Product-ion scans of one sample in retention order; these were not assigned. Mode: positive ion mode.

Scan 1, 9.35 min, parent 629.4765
{"m_z": [158.9658, 209.1048, 216.9240, 226.9523, 229.1456, 263.1579, 301.1799, 301.2180, 319.1690, 319.2233, 320.2147, 321.2477, 328.2284, 345.2332, 346.2048, 346.2668, 347.1542, 347.2548, 348.2585, 349.2426, 373.2419, 561.5184, 626.4130, 626.4634, 627.3688, 627.4838, 629.4728],
 "rel": [2, 2, 2, 2, 2, 2, 3, 3, 2, 10, 4, 4, 2, 4, 3, 6, 2, 61, 14, 6, 2, 2, 2, 3, 2, 29, 100]}

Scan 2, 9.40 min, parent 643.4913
{"m_z": [223.1324, 263.1690, 277.1353, 333.2367, 351.2549, 361.2361, 362.2349, 363.2445, 364.2473, 641.4760, 643.4902],
 "rel": [1, 1, 1, 1, 1, 4, 1, 2, 1, 2, 100]}

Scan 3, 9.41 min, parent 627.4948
{"m_z": [158.9660, 163.1464, 191.0287, 216.9209, 226.9576, 283.2700, 293.2008, 297.2618, 303.2141, 317.2067, 318.1997, 319.2237, 320.2385, 321.2373, 321.2640, 324.1564, 333.2385, 341.1976, 343.2215, 345.1808, 345.2407, 346.2155, 346.2476, 347.1489, 347.2537, 348.2639, 349.2411, 421.2180, 560.5022, 561.4298, 561.4822, 624.0312, 624.4820, 625.4098, 625.4672, 627.4911],
 "rel": [2, 2, 2, 4, 6, 4, 3, 2, 3, 15, 3, 21, 2, 2, 2, 2, 3, 2, 4, 3, 15, 3, 4, 3, 100, 19, 6, 8, 14, 3, 7, 2, 5, 3, 9, 60]}

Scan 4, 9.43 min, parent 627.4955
{"m_z": [158.9649, 216.9280, 226.9508, 303.2312, 317.1526, 317.2076, 318.2139, 319.2255, 320.2085, 345.2408, 346.2434, 347.2545, 348.2611, 349.2566, 421.2309, 560.5004, 561.5030, 562.5112, 624.4771, 625.4786, 627.4991],
 "rel": [5, 4, 3, 3, 4, 29, 8, 7, 3, 28, 4, 100, 9, 4, 3, 12, 4, 2, 4, 13, 46]}

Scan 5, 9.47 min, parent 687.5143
{"m_z": [163.0723, 183.0609, 216.9224, 218.9119, 223.1308, 235.1008, 235.1305, 249.1451, 275.1685, 277.1392, 278.1431, 279.1539, 293.1675, 305.1621, 305.2156, 319.1985, 333.2358, 345.2374, 346.2533, 347.2681, 348.2619, 361.2270, 363.2495, 379.2389, 403.2480, 406.2728, 421.2238, 494.2910, 530.3447, 560.4811, 619.4719, 628.4850, 684.5121, 685.4365, 685.5157, 687.5170],
 "rel": [5, 6, 7, 9, 9, 9, 17, 46, 7, 100, 21, 11, 6, 6, 5, 5, 6, 22, 9, 17, 7, 16, 11, 5, 8, 6, 12, 9, 6, 5, 5, 6, 9, 28, 28, 43]}

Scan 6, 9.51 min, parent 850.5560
{"m_z": [146.9822, 164.9877, 226.9510, 239.2331, 265.2310, 467.2396, 468.2485, 510.2271, 542.4667, 577.4276, 577.5252, 578.5281, 597.4548, 597.4946, 599.5020, 600.5052, 601.4976, 721.4636, 722.4816, 723.3046, 723.4957, 724.4996, 725.4798, 726.4862, 780.5013, 780.5488, 780.5713, 781.5034, 781.5519, 782.4313, 782.5640, 783.4554, 783.5726, 784.5758, 785.5834, 850.5629],
 "rel": [100, 4, 3, 3, 3, 4, 2, 2, 3, 3, 20, 9, 3, 4, 54, 16, 5, 5, 2, 2, 51, 18, 5, 2, 2, 4, 5, 2, 4, 8, 94, 5, 33, 16, 2, 2]}

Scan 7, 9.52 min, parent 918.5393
{"m_z": [146.9829, 147.9830, 216.9256, 226.9422, 421.2372, 467.2378, 500.3184, 577.4279, 577.5198, 578.5186, 579.5220, 597.4935, 599.3375, 599.5082, 600.4420, 600.5014, 601.4662, 721.4844, 723.3777, 723.4912, 724.4976, 725.4321, 725.5031, 780.5536, 781.5655, 782.3254, 782.4362, 782.5659, 783.4394, 783.5738, 784.5748, 785.5711, 850.5425, 853.7270, 915.6536, 916.6833],
 "rel": [68, 4, 2, 3, 4, 4, 3, 3, 16, 10, 4, 6, 2, 32, 5, 13, 2, 6, 4, 46, 22, 3, 8, 9, 4, 3, 4, 100, 6, 49, 10, 3, 3, 5, 2, 4]}

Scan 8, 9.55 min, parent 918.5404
{"m_z": [146.9817, 164.9849, 187.9971, 226.9487, 239.2260, 266.2650, 421.2349, 456.8637, 467.2462, 500.3237, 577.4200, 577.5125, 578.5168, 579.5304, 597.4803, 599.3248, 599.5047, 600.5060, 601.5294, 721.4785, 723.3909, 723.4952, 724.4326, 724.4958, 725.4973, 726.5138, 780.5654, 781.5629, 782.5701, 783.4843, 783.5656, 784.5797, 806.5494, 853.7088, 914.6650, 915.6373],
 "rel": [57, 2, 3, 3, 2, 3, 3, 2, 5, 2, 3, 16, 6, 3, 4, 2, 35, 12, 5, 4, 10, 49, 5, 15, 6, 2, 6, 5, 100, 9, 53, 10, 2, 4, 3, 3]}

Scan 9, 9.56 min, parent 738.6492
{"m_z": [117.0766, 184.0723, 216.9231, 226.9395, 270.9682, 299.1642, 395.3707, 421.2319, 422.2399, 457.2493, 457.3673, 458.3856, 494.2594, 544.2648, 599.4389, 603.4993, 669.5311, 672.4681, 672.5500, 672.6310, 673.6100, 735.5197, 736.5807, 738.6491],
 "rel": [2, 8, 4, 3, 2, 2, 2, 3, 3, 2, 17, 11, 2, 2, 2, 2, 2, 3, 6, 10, 4, 2, 3, 100]}

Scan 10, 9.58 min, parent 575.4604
{"m_z": [108.0876, 134.9998, 184.8809, 200.9504, 205.0447, 216.9294, 319.2242, 333.2230, 347.2520, 510.1846, 510.2707, 532.9625, 572.4710, 573.4547, 575.4601],
 "rel": [3, 5, 3, 4, 3, 4, 11, 3, 3, 3, 7, 3, 4, 5, 100]}

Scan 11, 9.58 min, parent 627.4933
{"m_z": [143.0732, 158.9664, 202.9756, 216.9262, 218.9167, 221.1082, 226.9538, 229.1467, 239.1281, 283.2556, 284.2546, 297.2758, 303.2424, 317.2064, 319.2295, 320.2280, 321.1395, 321.1953, 321.2397, 343.2207, 344.2330, 345.1594, 345.2367, 346.2322, 347.1938, 347.2565, 349.2725, 350.2525, 371.2508, 421.2355, 422.2487, 494.2976, 625.3274, 625.3776, 625.4730, 627.4854],
 "rel": [5, 7, 5, 11, 10, 5, 17, 6, 6, 10, 6, 11, 7, 19, 14, 6, 5, 7, 18, 31, 5, 7, 100, 33, 6, 26, 8, 7, 7, 11, 7, 6, 9, 11, 70, 47]}

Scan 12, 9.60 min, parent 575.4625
{"m_z": [134.9973, 175.1499, 200.9488, 205.0457, 319.2167, 321.2435, 344.2629, 348.2418, 395.0102, 491.3124, 510.2720, 573.4460, 575.4620],
 "rel": [4, 4, 10, 5, 12, 5, 4, 4, 4, 4, 7, 8, 100]}

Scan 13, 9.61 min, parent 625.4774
{"m_z": [158.9642, 210.1117, 216.9234, 226.9154, 226.9521, 283.2573, 319.2245, 320.2190, 321.2345, 343.2273, 344.2281, 345.1797, 345.2389, 346.2467, 347.2522, 348.2545, 349.2594, 367.2376, 373.9619, 414.9794, 421.1483, 421.2281, 455.9966, 475.9977, 477.9962, 492.2476, 540.0074, 540.9926, 559.0309, 621.8867, 621.9553, 622.0311, 622.5000, 623.0312, 623.3505, 625.4751],
 "rel": [17, 8, 7, 5, 10, 4, 47, 9, 12, 33, 7, 6, 84, 16, 56, 6, 5, 10, 4, 5, 5, 20, 6, 8, 8, 5, 19, 8, 5, 5, 19, 100, 5, 30, 5, 72]}

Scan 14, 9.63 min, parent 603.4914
{"m_z": [218.9282, 237.1070, 272.0255, 294.2120, 319.1878, 319.2208, 321.2317, 333.2413, 344.2201, 345.2336, 346.2054, 346.2404, 347.2504, 348.2588, 349.2684, 601.3315, 601.4786, 603.4930],
 "rel": [5, 3, 3, 4, 7, 13, 3, 4, 3, 19, 3, 5, 100, 29, 6, 4, 68, 39]}

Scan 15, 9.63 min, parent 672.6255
{"m_z": [176.0675, 181.0875, 200.9486, 216.9232, 224.1386, 249.1480, 263.1267, 270.0793, 274.2792, 277.1355, 289.1509, 289.1744, 291.2406, 312.3011, 333.2297, 345.2333, 347.2552, 348.2336, 349.2271, 361.2292, 364.2420, 389.2581, 393.2737, 421.2281, 422.2328, 603.4918, 604.4970, 615.4786, 669.2619, 669.5100, 670.4964, 672.6243],
 "rel": [3, 4, 6, 8, 6, 5, 4, 3, 6, 6, 4, 3, 3, 4, 4, 4, 14, 4, 3, 7, 5, 7, 3, 6, 3, 8, 6, 4, 3, 24, 12, 100]}

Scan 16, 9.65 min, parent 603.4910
{"m_z": [97.1060, 135.0046, 199.0554, 200.9362, 216.9239, 226.9536, 230.0900, 242.9463, 283.8487, 293.2066, 319.2059, 319.2268, 321.2379, 344.2332, 345.1754, 345.2383, 346.2433, 347.1602, 347.2514, 348.1728, 348.2542, 349.2316, 349.2634, 383.0749, 485.3461, 600.4636, 601.3825, 601.4764, 603.4894],
 "rel": [4, 4, 3, 4, 4, 4, 2, 2, 3, 2, 3, 5, 4, 4, 3, 29, 5, 3, 100, 2, 31, 5, 4, 3, 3, 2, 5, 57, 39]}

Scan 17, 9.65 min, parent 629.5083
{"m_z": [218.9233, 301.2299, 319.1628, 319.2237, 320.2200, 321.2182, 343.2225, 345.2258, 346.2400, 347.2505, 348.2559, 349.2569, 377.2645, 494.2845, 626.4401, 626.4966, 627.3528, 627.4886, 629.5141],
 "rel": [2, 2, 3, 35, 9, 4, 3, 20, 9, 100, 24, 5, 3, 4, 4, 6, 3, 27, 34]}

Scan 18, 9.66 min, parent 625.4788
{"m_z": [99.9909, 125.9945, 158.9577, 177.1580, 200.9483, 216.9279, 226.9507, 269.2401, 277.2006, 282.2776, 283.2664, 307.2605, 319.2213, 320.2196, 321.2303, 343.2158, 344.2275, 345.2366, 346.2334, 347.1994, 347.2544, 348.2535, 367.2139, 369.2455, 371.2455, 393.9771, 413.9778, 421.2329, 475.9857, 477.9847, 540.0064, 558.0335, 621.9365, 622.0298, 623.0258, 625.4844],
 "rel": [5, 5, 7, 5, 5, 16, 20, 7, 6, 5, 10, 5, 87, 10, 10, 29, 7, 100, 11, 12, 95, 17, 6, 7, 5, 5, 5, 8, 6, 12, 9, 10, 10, 72, 30, 70]}

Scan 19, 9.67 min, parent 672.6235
{"m_z": [135.0035, 145.0933, 174.1311, 199.1190, 200.9455, 216.9083, 223.1384, 237.1508, 249.1376, 274.2709, 277.1284, 308.2239, 331.2127, 347.2185, 347.2536, 348.2659, 349.2599, 361.2262, 363.2238, 389.2628, 393.2428, 394.2337, 421.2365, 457.1912, 572.5770, 601.4651, 603.4835, 604.4980, 613.4771, 615.4976, 669.4882, 669.6290, 670.5103, 672.6183],
 "rel": [4, 4, 3, 4, 10, 4, 8, 5, 3, 4, 4, 4, 3, 5, 29, 6, 4, 6, 6, 4, 6, 3, 9, 3, 3, 3, 5, 4, 4, 3, 6, 3, 10, 100]}

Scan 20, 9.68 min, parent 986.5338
{"m_z": [128.9556, 146.9820, 216.9221, 226.9563, 321.1428, 346.2384, 394.3101, 421.2305, 422.2284, 423.2510, 474.9984, 577.5057, 578.5229, 599.4460, 599.4990, 600.4558, 600.5035, 601.4924, 723.4885, 724.4984, 780.4919, 780.5469, 781.5206, 782.3337, 782.3985, 782.5652, 783.3757, 783.4576, 783.5746, 784.5645, 785.5925, 788.4845, 794.5555, 850.5456, 852.5703, 983.7451],
 "rel": [3, 26, 2, 12, 3, 2, 3, 26, 5, 3, 3, 7, 5, 4, 20, 3, 8, 2, 30, 8, 3, 8, 3, 4, 3, 100, 3, 6, 42, 12, 4, 3, 4, 6, 3, 2]}

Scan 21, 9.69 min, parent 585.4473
{"m_z": [158.9576, 216.9156, 321.1292, 322.2298, 323.2116, 331.1673, 331.2165, 332.2097, 529.3775, 585.4451],
 "rel": [10, 7, 6, 17, 7, 7, 13, 7, 16, 100]}

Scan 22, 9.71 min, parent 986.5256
{"m_z": [146.9292, 146.9825, 164.9929, 216.9237, 226.9482, 270.9791, 321.1466, 377.1945, 421.2217, 422.2343, 577.5258, 578.5228, 587.4637, 590.4799, 597.4849, 599.5045, 600.5060, 723.2990, 723.5033, 724.4799, 725.4836, 780.5245, 780.5602, 781.5094, 781.5532, 782.3857, 782.5678, 783.4220, 783.5752, 784.5670, 785.4992, 785.5692, 794.5726, 850.4963, 858.5822, 983.7160],
 "rel": [5, 21, 7, 6, 9, 4, 3, 6, 12, 8, 9, 5, 6, 3, 4, 15, 10, 3, 34, 14, 4, 6, 7, 4, 5, 3, 100, 5, 45, 12, 3, 5, 4, 4, 4, 3]}

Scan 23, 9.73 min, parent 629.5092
{"m_z": [319.2177, 345.2360, 346.2462, 347.2523, 348.2570, 349.2593, 627.4836, 629.5094],
 "rel": [5, 11, 2, 100, 16, 2, 8, 56]}

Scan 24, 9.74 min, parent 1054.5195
{"m_z": [146.9830, 147.9994, 196.1273, 216.9261, 218.9209, 226.9504, 265.0826, 315.9971, 421.2422, 422.2401, 577.5015, 578.5116, 599.5094, 601.4868, 625.3655, 625.4857, 723.4896, 724.4921, 725.4921, 726.6139, 749.5139, 773.5290, 780.4886, 780.5727, 781.5504, 781.6036, 782.3536, 782.5670, 783.5649, 784.5617, 785.5323, 794.5669, 806.5498, 850.5635, 851.4827, 851.5572],
 "rel": [23, 6, 4, 4, 6, 5, 4, 4, 8, 6, 6, 6, 17, 5, 4, 4, 26, 9, 5, 4, 3, 4, 4, 12, 8, 4, 6, 100, 58, 19, 7, 6, 5, 6, 4, 6]}

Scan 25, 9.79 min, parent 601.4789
{"m_z": [134.9973, 158.9656, 193.1214, 200.9534, 216.9267, 226.9558, 260.9973, 290.2231, 290.8943, 318.2433, 319.2293, 334.2299, 336.2055, 336.2492, 337.2510, 343.2171, 345.0909, 345.1785, 345.2348, 346.2434, 346.4019, 347.2485, 422.2108, 585.4762, 598.5728, 599.3860, 599.4640, 599.5135, 601.4788],
 "rel": [5, 10, 6, 10, 5, 6, 6, 6, 5, 5, 7, 7, 12, 59, 32, 10, 6, 11, 55, 26, 6, 37, 8, 5, 5, 6, 10, 6, 100]}

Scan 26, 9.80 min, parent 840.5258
{"m_z": [146.9809, 158.9674, 164.9965, 184.0741, 185.0754, 188.0082, 226.9541, 227.9569, 294.9451, 362.9160, 430.9081, 467.2580, 533.3437, 577.5079, 578.4959, 598.4817, 599.5156, 600.4299, 600.4976, 601.5164, 656.4872, 723.4227, 723.4841, 724.4503, 724.4953, 779.5859, 780.5497, 782.3704, 782.4230, 782.5146, 782.5701, 783.5046, 783.5709, 784.5650, 837.6288, 840.5350],
 "rel": [100, 6, 7, 21, 7, 12, 40, 8, 7, 17, 7, 9, 6, 23, 8, 10, 43, 7, 20, 11, 7, 10, 40, 15, 20, 7, 11, 8, 7, 22, 82, 12, 26, 12, 9, 17]}

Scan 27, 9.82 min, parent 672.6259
{"m_z": [135.0094, 216.9228, 226.9490, 237.1499, 271.1585, 284.2712, 307.1548, 311.2944, 326.2005, 343.0139, 347.2572, 361.2328, 363.2275, 389.2563, 393.2387, 396.2699, 421.2346, 601.4917, 615.4917, 669.5068, 670.4921, 672.6226],
 "rel": [7, 9, 11, 5, 4, 5, 17, 5, 4, 5, 5, 7, 13, 5, 4, 5, 7, 6, 6, 6, 6, 100]}

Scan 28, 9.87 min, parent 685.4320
{"m_z": [683.5183, 685.4321],
 "rel": [1, 100]}

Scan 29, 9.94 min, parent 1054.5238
{"m_z": [146.9840, 147.9871, 154.9861, 158.9697, 216.9186, 226.9512, 290.0000, 421.2207, 577.5226, 578.5091, 597.4612, 599.5023, 600.4907, 601.4993, 723.3590, 723.4982, 724.4260, 724.4827, 724.5290, 725.4937, 779.5862, 780.5294, 780.5753, 781.5517, 782.3635, 782.4323, 782.5708, 783.3765, 783.4593, 783.5571, 784.5124, 784.5781, 785.5736, 850.5109, 850.5564, 851.5715],
 "rel": [24, 4, 4, 9, 4, 16, 4, 4, 11, 4, 4, 12, 5, 5, 5, 29, 4, 14, 6, 5, 4, 5, 4, 7, 4, 13, 100, 4, 6, 40, 6, 16, 5, 5, 9, 6]}

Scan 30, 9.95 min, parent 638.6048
{"m_z": [97.0898, 137.1008, 158.9589, 216.9130, 226.8767, 226.9449, 227.9502, 283.2601, 284.2652, 285.2588, 309.2926, 311.2117, 311.2933, 312.2528, 312.2942, 313.3066, 314.0098, 375.2156, 421.2280, 572.3925, 635.4721, 635.5468, 638.6107],
 "rel": [3, 2, 3, 3, 2, 8, 3, 100, 17, 2, 2, 8, 100, 6, 23, 4, 2, 2, 2, 2, 2, 2, 12]}

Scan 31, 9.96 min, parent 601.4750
{"m_z": [132.9932, 134.9976, 158.9622, 200.9541, 201.1232, 202.9866, 223.1317, 226.9516, 270.9674, 336.2480, 338.2621, 345.2384, 346.2382, 347.2534, 348.2023, 348.2600, 599.4603, 599.5074, 599.6240, 601.4780],
 "rel": [7, 18, 20, 12, 7, 10, 7, 9, 17, 23, 10, 64, 19, 100, 7, 12, 12, 9, 7, 54]}

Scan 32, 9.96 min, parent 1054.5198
{"m_z": [146.9816, 147.9857, 206.0576, 216.9290, 226.9523, 421.2367, 422.2466, 526.3282, 599.4825, 600.4999, 666.4333, 666.4875, 721.4692, 723.4230, 723.4922, 724.4607, 724.5099, 725.4849, 725.5233, 749.5193, 780.5436, 781.3632, 781.5468, 782.2186, 782.3590, 782.5665, 783.4624, 783.5667, 784.5070, 784.5823, 785.5664, 850.5374, 851.5175, 851.5797, 1051.7866, 1052.7135],
 "rel": [10, 3, 3, 5, 8, 5, 4, 3, 6, 5, 3, 3, 4, 6, 26, 7, 10, 3, 7, 4, 7, 3, 11, 3, 5, 100, 4, 49, 6, 12, 3, 7, 4, 5, 3, 3]}

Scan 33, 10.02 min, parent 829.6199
{"m_z": [146.9814, 158.9666, 184.0713, 186.0789, 200.9467, 207.0159, 216.9224, 218.9140, 226.9515, 227.9574, 238.1845, 294.9282, 321.1428, 329.2434, 341.3050, 347.2420, 352.8842, 362.9323, 363.2604, 420.8741, 430.9214, 489.2264, 521.3297, 535.3431, 599.4960, 627.5334, 649.5197, 650.5165, 771.4792, 773.4846, 774.4742, 825.5726, 827.5497, 827.6019, 827.6758, 829.6177],
 "rel": [29, 5, 7, 4, 5, 4, 20, 5, 45, 5, 3, 4, 5, 4, 7, 4, 6, 6, 5, 9, 4, 3, 8, 4, 6, 9, 19, 11, 4, 9, 6, 4, 5, 4, 5, 100]}

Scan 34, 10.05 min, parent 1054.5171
{"m_z": [146.9847, 158.9651, 216.9287, 226.9459, 249.1856, 294.9193, 316.9182, 354.8859, 421.2312, 422.2119, 577.5263, 578.5227, 582.8939, 599.5082, 600.4606, 646.2263, 721.4539, 723.3652, 723.4176, 723.5042, 724.4913, 725.4968, 735.4842, 778.5263, 780.4864, 780.5460, 782.3641, 782.4075, 782.5637, 783.3516, 783.5721, 784.5612, 795.5188, 850.4944, 850.5784, 851.5669],
 "rel": [12, 6, 5, 10, 3, 3, 3, 3, 8, 3, 4, 3, 3, 12, 4, 3, 3, 3, 7, 27, 8, 3, 3, 3, 4, 8, 4, 7, 100, 4, 50, 17, 4, 3, 5, 6]}

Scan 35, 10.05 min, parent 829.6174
{"m_z": [146.9797, 147.9857, 158.9733, 184.0749, 194.2027, 200.9503, 203.1788, 216.9207, 218.9273, 226.9496, 270.9260, 341.2991, 345.2414, 362.9153, 363.2585, 420.8831, 421.1544, 421.2400, 430.9042, 489.2384, 521.2631, 521.3357, 547.3190, 547.3702, 548.3450, 556.8540, 599.4056, 627.5438, 629.5219, 649.4375, 649.5089, 650.5278, 773.5008, 774.5229, 827.6015, 829.6245],
 "rel": [21, 7, 8, 10, 5, 7, 12, 23, 12, 53, 6, 9, 7, 7, 9, 10, 6, 11, 10, 8, 7, 15, 5, 14, 6, 6, 7, 19, 6, 12, 50, 17, 30, 12, 8, 100]}

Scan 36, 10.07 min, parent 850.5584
{"m_z": [146.9815, 147.9846, 164.9889, 226.9453, 239.2384, 265.2583, 421.2320, 467.2656, 504.3471, 575.4921, 577.4323, 577.5184, 578.5122, 597.4585, 598.4963, 599.3873, 599.4259, 599.4989, 600.5027, 601.4191, 601.5085, 721.4427, 721.4849, 723.4958, 724.4011, 724.5002, 725.4987, 726.5229, 780.5468, 782.3354, 782.4265, 782.5677, 783.5724, 784.5679, 785.5869, 850.5646],
 "rel": [100, 3, 7, 3, 3, 3, 3, 3, 4, 3, 2, 17, 10, 4, 3, 4, 10, 47, 18, 3, 6, 3, 5, 50, 3, 23, 6, 3, 8, 3, 8, 100, 57, 13, 4, 2]}

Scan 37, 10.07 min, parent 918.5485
{"m_z": [109.1082, 146.9430, 146.9818, 164.9964, 206.0547, 226.9570, 270.9850, 335.2108, 577.5179, 578.5245, 579.5179, 597.4439, 597.4925, 598.4820, 599.3267, 599.3970, 599.5024, 600.4690, 600.5097, 601.5221, 723.4935, 724.4998, 725.4891, 725.5139, 725.5629, 780.5546, 781.5148, 782.4023, 782.5722, 783.5775, 784.4588, 784.5778, 785.6015, 786.5585, 853.6870, 916.6619],
 "rel": [3, 3, 62, 6, 4, 8, 3, 3, 19, 9, 4, 3, 7, 4, 4, 3, 33, 8, 11, 3, 47, 14, 5, 6, 3, 10, 3, 6, 100, 43, 4, 17, 3, 3, 3, 3]}

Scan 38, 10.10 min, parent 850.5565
{"m_z": [146.9227, 146.9818, 147.9869, 148.9890, 164.9942, 216.9029, 216.9281, 226.9510, 467.2473, 510.2780, 549.3853, 575.4977, 577.5162, 578.4995, 597.4686, 599.3699, 599.4109, 599.4992, 600.3643, 600.4933, 601.4991, 721.4827, 722.4580, 723.4960, 724.3565, 724.5021, 725.5100, 726.4935, 780.5475, 781.5531, 782.5712, 783.3618, 783.4257, 783.5707, 784.5785, 785.5799],
 "rel": [2, 85, 9, 3, 8, 2, 5, 4, 5, 3, 2, 2, 26, 8, 8, 2, 5, 56, 2, 18, 9, 5, 2, 51, 3, 25, 6, 3, 5, 6, 100, 2, 5, 58, 21, 3]}

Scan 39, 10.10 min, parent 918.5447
{"m_z": [146.9835, 164.9926, 200.9529, 216.9229, 226.9498, 239.2314, 336.9223, 347.2483, 352.8983, 467.2513, 478.3256, 524.3094, 577.4464, 577.5238, 578.5209, 597.4961, 599.5063, 600.5093, 721.4607, 723.3149, 723.3872, 723.4930, 724.4988, 725.5123, 780.4421, 780.5591, 781.5673, 782.5658, 783.5760, 784.4988, 784.5513, 784.5839, 795.5718, 810.5967, 850.5815, 853.7383],
 "rel": [48, 3, 4, 3, 5, 2, 2, 3, 3, 5, 3, 2, 3, 14, 10, 5, 29, 13, 7, 3, 7, 37, 20, 7, 3, 9, 3, 100, 39, 3, 9, 13, 2, 2, 3, 4]}

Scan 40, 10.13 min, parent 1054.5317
{"m_z": [146.9778, 147.9865, 158.9685, 200.9555, 216.9203, 226.9473, 410.8383, 421.2330, 454.8780, 479.9848, 501.3014, 510.2123, 578.5226, 584.9214, 599.5027, 600.4751, 601.5259, 723.4921, 724.4070, 724.4578, 724.4935, 780.5566, 781.5964, 782.3943, 782.5666, 783.5675, 784.4473, 784.5038, 784.5748, 785.5348, 808.5557, 832.5907, 850.5477, 851.5671, 852.5939, 858.6414],
 "rel": [15, 4, 5, 3, 7, 11, 3, 6, 4, 2, 2, 3, 3, 3, 10, 5, 3, 32, 5, 6, 7, 8, 4, 5, 100, 35, 4, 3, 13, 4, 3, 3, 6, 4, 3, 3]}

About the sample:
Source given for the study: animalia
MS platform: maXis
Preparation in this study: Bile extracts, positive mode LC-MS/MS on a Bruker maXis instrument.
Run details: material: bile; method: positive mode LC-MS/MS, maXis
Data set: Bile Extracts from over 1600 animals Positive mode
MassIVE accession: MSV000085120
